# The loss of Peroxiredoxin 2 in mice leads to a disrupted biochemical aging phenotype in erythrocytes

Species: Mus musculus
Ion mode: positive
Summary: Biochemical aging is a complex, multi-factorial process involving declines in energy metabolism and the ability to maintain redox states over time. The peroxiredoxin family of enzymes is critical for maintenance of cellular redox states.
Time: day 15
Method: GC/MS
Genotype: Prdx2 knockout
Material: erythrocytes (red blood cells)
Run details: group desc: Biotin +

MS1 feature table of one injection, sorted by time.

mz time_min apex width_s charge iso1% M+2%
206.3 3.03 9.9e4 2 - - -
252.1 3.04 1.5e5 2 - - -
262.2 3.05 7.4e4 2 - - -
114.3 3.06 3.3e5 1 - - -
203.7 3.06 3.2e5 1 - - -
225.0 3.06 2.9e5 1 - - -
202.6 3.06 1.1e5 2 - - -
209.0 3.06 1.0e5 1 - - -
282.2 3.08 9.5e4 3 - - -
241.4 3.08 1.2e5 2 - - -
159.4 3.09 1.1e5 1 - - -
127.7 3.09 9.2e4 3 - - -
99.4 3.10 2.3e5 2 - - -
151.5 3.10 8.9e4 1 - - -
185.0 3.11 9.2e4 2 - - -
166.3 3.12 1.7e5 2 1 15 -
128.9 3.12 1.2e5 2 - - -
166.1 3.12 1.5e5 1 1 16 -
113.0 3.12 7.5e4 2 - - -
159.1 3.13 1.2e5 2 - - -
142.4 3.13 1.2e5 2 - - -
99.6 3.14 2.7e5 1 - - -
114.4 3.14 7.3e4 2 - - -
68.0 3.15 1.1e5 3 - - -
66.0 3.15 3.3e5 1 - - -
152.1 3.15 2.6e5 1 - - -
146.4 3.15 2.5e5 1 - - -
150.0 3.15 1.6e5 1 - - -
135.0 3.15 1.4e5 1 - - -
137.0 3.15 8.1e4 1 - - -
119.6 3.16 1.1e5 2 - - -
133.2 3.16 7.7e4 2 - - -
206.1 3.17 9.5e4 1 - - -
265.2 3.17 7.9e4 1 - - -
144.8 3.18 1.2e5 2 - - -
50.4 3.18 9.0e4 2 - - -
109.0 3.18 7.1e4 2 - - -
137.1 3.19 2.2e5 1 - - -
115.1 3.19 2.1e5 2 - - -
95.0 3.19 1.9e5 1 - - -
130.5 3.19 1.4e5 2 - - -
92.1 3.19 1.3e5 2 - - -
99.0 3.19 1.2e5 2 - - -
180.3 3.19 1.1e5 1 - - -
105.0 3.19 1.1e5 2 - - -
144.2 3.19 1.1e5 2 - - -
81.1 3.19 1.0e5 2 - - -
98.1 3.19 9.5e4 6 - - -
138.2 3.19 8.9e4 1 - - -
94.0 3.19 8.0e4 1 - - -
113.2 3.19 8.0e4 1 - - -
142.8 3.19 7.7e4 2 - - -
151.1 3.19 2.9e5 1 - - -
183.1 3.19 2.5e5 2 1 19 -
79.1 3.19 2.1e5 1 - - -
87.1 3.19 2.1e5 1 - - -
139.0 3.19 1.4e5 2 - - -
67.0 3.19 1.4e5 2 - - -
132.1 3.19 1.1e5 1 - - -
107.1 3.19 9.0e4 1 - - -
54.1 3.19 8.7e4 2 - - -
60.1 3.20 2.2e5 1 - - -
146.4 3.20 2.9e5 1 - - -
88.2 3.20 1.6e5 2 - - -
267.1 3.20 8.2e4 2 1 27 -
206.5 3.21 1.5e5 2 - - -
68.6 3.21 1.4e5 2 - - -
282.2 3.22 1.2e5 2 - - -
206.0 3.23 8.2e4 1 - - -
53.1 3.24 8.4e4 2 - - -
96.0 3.26 1.2e5 1 - - -
170.0 3.26 1.1e5 5 - - -
97.1 3.27 2.8e5 1 1 12 -
282.1 3.27 9.8e4 2 - - -
85.3 3.29 7.7e4 1 - - -
96.2 3.29 7.6e4 4 - - -
94.9 3.29 1.5e5 2 - - -
117.1 3.29 1.4e5 2 - - -
150.3 3.29 1.1e5 2 - - -
93.0 3.30 1.9e5 1 - - -
153.0 3.30 1.9e5 1 - - -
95.2 3.30 1.5e5 1 - - -
158.1 3.30 1.0e5 1 - - -
149.9 3.30 7.7e4 2 - - -
83.1 3.30 7.3e4 1 - - -
206.5 3.30 1.7e5 2 - - -
68.2 3.30 1.0e5 2 - - -
55.0 3.30 7.9e4 2 - - -
116.1 3.30 1.5e5 3 - - -
54.2 3.30 1.1e5 1 - - -
115.1 3.30 9.0e4 2 - - -
209.2 3.31 1.4e5 2 - - -
88.2 3.31 1.2e5 2 - - -
187.5 3.31 1.1e5 2 - - -
208.1 3.32 1.9e5 2 - - -
87.2 3.32 8.5e4 2 - - -
204.2 3.32 2.7e5 2 - - -
205.2 3.32 1.0e5 1 - - -
119.3 3.32 7.2e4 3 - - -
50.4 3.33 7.1e4 2 - - -
280.7 3.34 9.1e4 2 - - -
190.4 3.34 8.1e4 3 - - -
267.1 3.35 7.3e4 1 - - -
206.4 3.35 9.4e4 1 - - -
99.1 3.36 1.7e5 1 - - -
51.1 3.36 1.2e5 4 - - -
144.1 3.36 8.5e4 1 - - -
104.0 3.36 8.2e4 1 - - -
143.2 3.36 2.4e5 2 - - -
187.5 3.37 1.6e5 1 - - -
189.2 3.38 2.3e5 1 - - -
113.4 3.38 1.2e5 2 - - -
187.0 3.38 8.4e4 2 - - -
201.5 3.38 7.7e4 1 - - -
52.1 3.38 2.6e5 2 - - -
130.1 3.38 1.1e5 1 - - -
112.9 3.38 1.0e5 2 - - -
98.1 3.38 7.4e4 2 - - -
133.5 3.38 7.2e4 1 - - -
120.3 3.39 1.4e5 4 - - -
119.9 3.39 2.9e5 2 - - -
206.6 3.39 1.5e5 2 - - -
84.2 3.40 1.9e5 3 - - -
156.5 3.41 1.1e5 1 - - -
54.1 3.42 3.2e5 2 - - -
87.1 3.42 2.7e5 1 - - -
104.1 3.42 2.4e5 1 - - -
64.0 3.42 2.1e5 1 - - -
175.3 3.42 1.5e5 1 - - -
53.1 3.42 1.5e5 1 - - -
99.0 3.42 1.5e5 2 - - -
132.0 3.42 1.3e5 1 - - -
141.0 3.42 1.2e5 2 - - -
62.2 3.42 9.5e4 1 - - -
128.8 3.42 7.1e4 1 - - -
67.1 3.42 1.8e5 2 - - -
89.1 3.42 1.4e5 1 - - -
88.0 3.42 1.1e5 1 - - -
156.0 3.42 9.2e4 1 - - -
113.2 3.42 8.2e4 1 - - -
50.6 3.42 1.2e5 2 - - -
205.9 3.42 9.7e4 3 - - -
241.2 3.43 1.3e5 1 - - -
267.2 3.43 1.5e5 2 1 28 21
282.3 3.43 1.2e5 4 - - -
96.2 3.43 8.1e4 4 - - -
149.0 3.44 1.3e5 2 - - -
113.9 3.45 7.4e4 2 - - -
129.4 3.45 3.3e5 1 - - -
87.1 3.45 9.0e4 1 - - -
128.8 3.46 2.1e5 1 - - -
128.0 3.46 1.1e5 2 - - -
187.7 3.47 1.4e5 4 - - -
209.0 3.48 7.9e4 8 - - -
221.1 3.48 7.5e4 2 - - -
130.8 3.49 1.3e5 1 - - -
98.1 3.50 2.0e5 1 - - -
206.1 3.50 1.1e5 2 - - -
85.1 3.50 3.2e5 2 - - -
132.1 3.50 3.0e5 1 - - -
190.2 3.50 2.4e5 1 - - -
170.7 3.50 2.2e5 2 - - -
79.8 3.50 2.1e5 1 - - -
103.1 3.50 1.3e5 1 - - -
128.6 3.50 1.3e5 2 - - -
78.9 3.50 1.2e5 2 - - -
169.3 3.50 1.2e5 2 - - -
119.0 3.50 9.1e4 2 - - -
168.5 3.50 7.1e4 1 - - -
171.2 3.51 2.6e5 1 - - -
158.1 3.51 2.4e5 1 - - -
170.2 3.51 2.1e5 3 - - -
84.2 3.51 2.0e5 1 - - -
129.2 3.51 1.9e5 1 - - -
118.1 3.51 1.6e5 1 - - -
133.1 3.51 1.1e5 4 - - -
97.0 3.51 1.1e5 1 - - -
66.0 3.51 1.1e5 2 - - -
169.8 3.51 7.7e4 1 - - -
237.3 3.52 8.6e4 1 1 25 -
147.9 3.52 1.2e5 2 - - -
68.1 3.52 3.2e5 1 - - -
52.1 3.52 1.3e5 1 - - -
143.0 3.53 7.7e4 2 - - -
162.4 3.54 3.4e5 1 - - -
164.1 3.54 2.6e5 1 - - -
165.1 3.54 1.4e5 2 - - -
151.3 3.54 1.9e5 2 - - -
178.2 3.54 1.3e5 2 - - -
164.6 3.54 7.6e4 2 - - -
151.1 3.55 1.9e5 2 - - -
119.7 3.55 8.4e4 1 - - -
78.1 3.55 1.9e5 2 - - -
78.7 3.55 1.3e5 2 - - -
63.1 3.55 9.6e4 2 - - -
169.4 3.55 9.3e4 2 - - -
186.2 3.55 8.5e4 1 - - -
155.0 3.56 1.8e5 2 - - -
67.2 3.57 1.8e5 1 - - -
112.1 3.57 1.4e5 1 - - -
174.3 3.57 1.3e5 2 - - -
96.0 3.57 1.2e5 2 - - -
139.2 3.57 1.0e5 1 - - -
82.0 3.57 9.9e4 1 - - -
126.1 3.57 8.5e4 1 - - -
127.2 3.57 8.0e4 2 - - -
282.0 3.57 7.6e4 2 - - -
53.1 3.57 2.9e5 1 - - -
129.2 3.57 2.8e5 1 - - -
113.4 3.57 2.5e5 1 - - -
140.0 3.57 1.9e5 2 - - -
97.2 3.57 1.7e5 1 - - -
83.3 3.57 1.4e5 2 - - -
88.2 3.57 1.3e5 2 - - -
63.9 3.57 1.3e5 3 - - -
51.1 3.57 8.0e4 3 - - -
116.8 3.57 7.8e4 1 - - -
91.2 3.58 7.5e4 1 - - -
191.5 3.58 7.4e4 2 - - -
190.7 3.59 8.6e4 2 - - -
145.9 3.59 8.4e4 2 - - -
282.2 3.59 7.2e4 2 - - -
88.2 3.60 9.0e4 1 - - -
149.1 3.61 1.1e5 4 - - -
66.2 3.62 7.2e4 1 - - -
206.4 3.62 1.7e5 3 - - -
119.2 3.63 8.7e4 2 - - -
105.1 3.64 3.1e5 1 1 5 -
129.2 3.64 2.2e5 2 - - -
189.3 3.64 7.1e4 3 - - -
67.0 3.65 9.1e4 2 - - -
145.2 3.65 1.8e5 3 - - -
128.1 3.68 9.2e4 2 - - -
129.2 3.68 2.9e5 1 - - -
157.3 3.68 1.9e5 1 - - -
128.4 3.68 1.3e5 1 - - -
102.1 3.68 1.3e5 2 - - -
173.1 3.68 1.1e5 1 - - -
60.1 3.68 8.2e4 2 - - -
83.7 3.68 7.8e4 1 - - -
96.0 3.69 1.2e5 1 - - -
101.1 3.69 9.0e4 2 - - -
119.1 3.69 8.8e4 3 - - -
120.2 3.70 1.8e5 4 - - -
265.1 3.70 2.3e5 1 - - -
193.1 3.70 1.9e5 2 - - -
105.1 3.70 1.8e5 1 - - -
249.1 3.70 1.7e5 1 - - -
280.1 3.70 1.7e5 1 - - -
278.9 3.70 1.1e5 1 - - -
251.1 3.70 9.5e4 1 1 27 18
250.2 3.70 9.2e4 1 - - -
55.1 3.71 3.3e5 2 - - -
54.1 3.71 3.2e5 1 - - -
64.2 3.71 2.6e5 1 - - -
99.1 3.71 2.2e5 2 - - -
68.1 3.71 1.1e5 1 - - -
127.2 3.71 1.0e5 1 - - -
267.1 3.71 1.0e5 2 - - -
266.1 3.71 7.7e4 1 - - -
83.2 3.71 1.3e5 2 - - -
63.6 3.71 8.7e4 2 - - -
53.2 3.71 7.5e4 2 - - -
146.0 3.72 1.2e5 2 - - -
175.1 3.72 2.3e5 1 - - -
264.2 3.72 2.2e5 1 - - -
189.2 3.72 2.1e5 2 - - -
262.4 3.72 1.7e5 1 - - -
131.0 3.72 1.5e5 1 - - -
219.5 3.72 1.2e5 1 - - -
204.2 3.72 8.6e4 1 - - -
115.0 3.72 8.2e4 2 - - -
145.3 3.72 7.6e4 2 - - -
174.1 3.72 7.0e4 1 - - -
263.2 3.73 3.4e5 1 - - -
205.1 3.73 2.5e5 2 - - -
191.1 3.73 2.5e5 3 - - -
220.1 3.73 2.4e5 1 - - -
206.2 3.73 1.1e5 3 - - -
190.1 3.73 1.1e5 1 - - -
66.2 3.73 8.2e4 6 - - -
132.8 3.73 1.9e5 1 - - -
280.7 3.75 1.2e5 3 - - -
141.1 3.75 1.2e5 6 1 18 -
125.7 3.75 1.1e5 3 - - -
68.3 3.76 8.5e4 3 - - -
148.1 3.77 1.7e5 3 - - -
149.3 3.77 7.9e4 2 - - -
105.1 3.78 1.1e5 2 - - -
103.0 3.78 8.2e4 2 - - -
104.8 3.79 1.1e5 2 - - -
51.1 3.79 8.1e4 5 - - -
206.6 3.79 1.8e5 4 - - -
78.1 3.79 1.5e5 3 - - -
75.8 3.80 1.3e5 3 - - -
126.0 3.80 1.4e5 6 1 18 -
191.2 3.82 1.5e5 4 - - -
133.0 3.82 9.3e4 3 - - -
84.1 3.83 8.9e4 1 - - -
189.3 3.83 7.1e4 5 - - -
116.0 3.84 1.5e5 1 - - -
126.2 3.85 9.7e4 3 - - -
206.2 3.86 8.2e4 5 - - -
142.2 3.87 1.0e5 1 - - -
114.2 3.89 2.9e5 2 - - -
67.6 3.89 1.2e5 1 - - -
149.1 3.89 1.1e5 2 - - -
95.9 3.89 1.1e5 2 - - -
99.1 3.89 9.6e4 2 - - -
98.3 3.89 7.5e4 2 - - -
55.1 3.90 3.2e5 2 - - -
97.1 3.90 2.4e5 2 - - -
76.1 3.90 2.2e5 2 - - -
188.2 3.90 2.2e5 9 - - -
51.1 3.90 2.2e5 2 - - -
113.2 3.90 1.8e5 2 - - -
153.6 3.90 1.7e5 2 - - -
112.8 3.90 1.6e5 2 - - -
168.3 3.90 1.5e5 2 - - -
181.2 3.90 1.2e5 2 - - -
106.1 3.90 2.5e5 1 1 15 -
68.2 3.90 2.2e5 2 - - -
124.9 3.90 1.8e5 1 - - -
181.9 3.90 1.6e5 1 - - -
66.1 3.90 1.3e5 2 - - -
154.2 3.90 1.2e5 2 1 9 -
50.3 3.90 1.2e5 2 - - -
53.2 3.90 8.7e4 2 - - -
120.2 3.91 2.0e5 2 - - -
141.1 3.91 1.1e5 2 - - -
117.0 3.91 8.4e4 2 - - -
283.1 3.91 7.8e4 2 - - -
105.1 3.91 2.7e5 1 - - -
249.1 3.91 7.2e4 2 - - -
281.1 3.91 3.4e5 1 - - -
282.1 3.91 1.7e5 1 - - -
119.7 3.91 1.6e5 4 - - -
79.1 3.91 1.0e5 2 - - -
132.7 3.92 8.5e4 2 - - -
149.3 3.92 7.8e4 2 - - -
114.5 3.93 3.1e5 1 - - -
93.0 3.93 7.0e4 2 - - -
190.7 3.94 7.5e4 3 - - -
71.2 3.95 1.2e5 1 - - -
146.0 3.96 1.0e5 1 - - -
133.1 3.96 8.3e4 2 - - -
206.6 3.96 1.7e5 1 - - -
129.2 3.96 3.2e5 1 1 8 -
157.2 3.96 2.5e5 1 1 15 -
128.6 3.97 1.6e5 1 - - -
205.8 4.00 7.1e4 4 - - -
209.1 4.01 1.4e5 1 1 21 -
191.2 4.01 1.4e5 1 - - -
78.1 4.02 7.6e4 2 - - -
66.6 4.03 8.8e4 3 - - -
188.4 4.04 1.4e5 1 - - -
113.1 4.04 1.1e5 1 - - -
145.9 4.04 9.4e4 3 - - -
85.2 4.04 8.8e4 2 - - -
125.1 4.04 8.6e4 2 - - -
97.0 4.04 8.0e4 1 - - -
68.1 4.04 7.0e4 3 - - -
70.1 4.04 2.8e5 2 - - -
206.7 4.04 2.5e5 2 - - -
55.1 4.04 1.9e5 2 - - -
54.0 4.04 1.8e5 2 - - -
57.2 4.04 1.6e5 2 - - -
141.2 4.04 1.3e5 1 - - -
112.2 4.04 1.3e5 1 - - -
124.3 4.04 1.2e5 1 - - -
96.1 4.04 1.2e5 2 - - -
97.7 4.04 9.6e4 2 - - -
82.1 4.04 7.3e4 1 - - -
71.1 4.04 2.5e5 2 - - -
98.2 4.04 2.3e5 1 - - -
84.0 4.04 1.4e5 2 - - -
123.8 4.04 1.0e5 2 - - -
53.2 4.04 9.0e4 2 - - -
125.7 4.05 2.7e5 2 - - -
119.7 4.05 8.4e4 2 - - -
84.2 4.05 8.2e4 4 - - -
248.2 4.07 1.4e5 1 - - -
132.1 4.09 3.3e5 1 - - -
76.1 4.09 3.1e5 2 - - -
173.1 4.09 2.9e5 1 - - -
261.0 4.09 2.6e5 1 - - -
268.2 4.09 1.9e5 1 1 17 -
121.1 4.09 1.4e5 1 - - -
260.4 4.09 1.4e5 1 - - -
172.3 4.09 1.3e5 1 - - -
315.6 4.09 1.3e5 1 - - -
160.1 4.09 1.2e5 1 - - -
55.1 4.09 1.1e5 2 - - -
133.9 4.09 1.1e5 1 - - -
105.0 4.09 1.1e5 1 - - -
130.0 4.09 1.0e5 1 - - -
104.1 4.09 9.3e4 1 - - -
190.1 4.09 8.8e4 1 - - -
250.3 4.09 8.2e4 1 - - -
171.1 4.09 7.9e4 1 - - -
